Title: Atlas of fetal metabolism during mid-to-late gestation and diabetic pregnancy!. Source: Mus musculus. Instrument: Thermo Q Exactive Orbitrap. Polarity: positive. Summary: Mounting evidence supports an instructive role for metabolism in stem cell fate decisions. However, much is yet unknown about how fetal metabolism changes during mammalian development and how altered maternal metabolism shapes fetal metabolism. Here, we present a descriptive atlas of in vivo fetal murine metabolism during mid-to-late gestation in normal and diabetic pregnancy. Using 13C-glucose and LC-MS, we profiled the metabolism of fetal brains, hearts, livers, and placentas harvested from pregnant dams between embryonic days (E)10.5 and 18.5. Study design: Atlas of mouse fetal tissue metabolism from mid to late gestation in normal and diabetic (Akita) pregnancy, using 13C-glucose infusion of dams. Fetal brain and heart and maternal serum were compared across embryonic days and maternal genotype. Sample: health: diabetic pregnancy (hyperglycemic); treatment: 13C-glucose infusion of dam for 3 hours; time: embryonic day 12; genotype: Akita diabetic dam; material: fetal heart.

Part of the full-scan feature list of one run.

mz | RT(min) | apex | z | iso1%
212.014 | 26.73 | 2.1e4 | - | -
214.216 | 26.73 | 6.7e3 | - | -
171.053 | 26.73 | 5.3e3 | - | -
157.133 | 26.73 | 4.8e3 | - | -
174.185 | 26.73 | 4.4e3 | - | -
158.190 | 26.79 | 3.6e4 | - | -
251.127 | 26.79 | 4.7e3 | - | -
234.089 | 26.85 | 7.1e3 | - | -
208.162 | 26.85 | 4.8e3 | - | -
116.107 | 26.85 | 4.5e3 | - | -
241.144 | 26.85 | 4.1e3 | - | -
186.221 | 26.90 | 3.8e4 | 1 | 14
211.067 | 26.97 | 5.3e3 | - | -
421.199 | 26.97 | 4.9e3 | - | -
224.091 | 26.97 | 4.5e3 | - | -
78.956 | 26.97 | 4.2e3 | - | -
199.096 | 26.97 | 4.2e3 | - | -
452.393 | 26.97 | 4.2e3 | - | -
213.094 | 27.02 | 2.1e4 | - | -
212.122 | 27.02 | 5.5e3 | - | -
234.037 | 27.08 | 4.9e3 | - | -
219.195 | 27.08 | 4.9e3 | - | -
512.414 | 27.08 | 4.6e3 | - | -
89.071 | 27.08 | 3.8e3 | - | -
212.074 | 27.14 | 7.1e3 | - | -
570.455 | 27.14 | 3.9e3 | - | -
241.179 | 27.20 | 4.2e3 | - | -
140.070 | 27.20 | 4.0e3 | - | -
299.159 | 27.25 | 4.5e3 | - | -
331.172 | 27.25 | 4.3e3 | - | -
208.001 | 27.25 | 3.8e3 | - | -
185.128 | 27.31 | 4.1e3 | - | -
138.055 | 27.31 | 4.0e3 | - | -
215.138 | 27.43 | 4.0e3 | - | -
252.206 | 27.43 | 4.0e3 | - | -
212.131 | 27.48 | 2.7e4 | - | -
123.040 | 27.48 | 4.9e3 | - | -
111.080 | 27.54 | 4.3e3 | - | -
171.106 | 27.60 | 5.6e3 | - | -
234.089 | 27.65 | 7.9e3 | - | -
322.909 | 27.65 | 4.2e3 | - | -
171.105 | 27.71 | 6.2e3 | - | -
225.195 | 27.77 | 4.3e3 | - | -
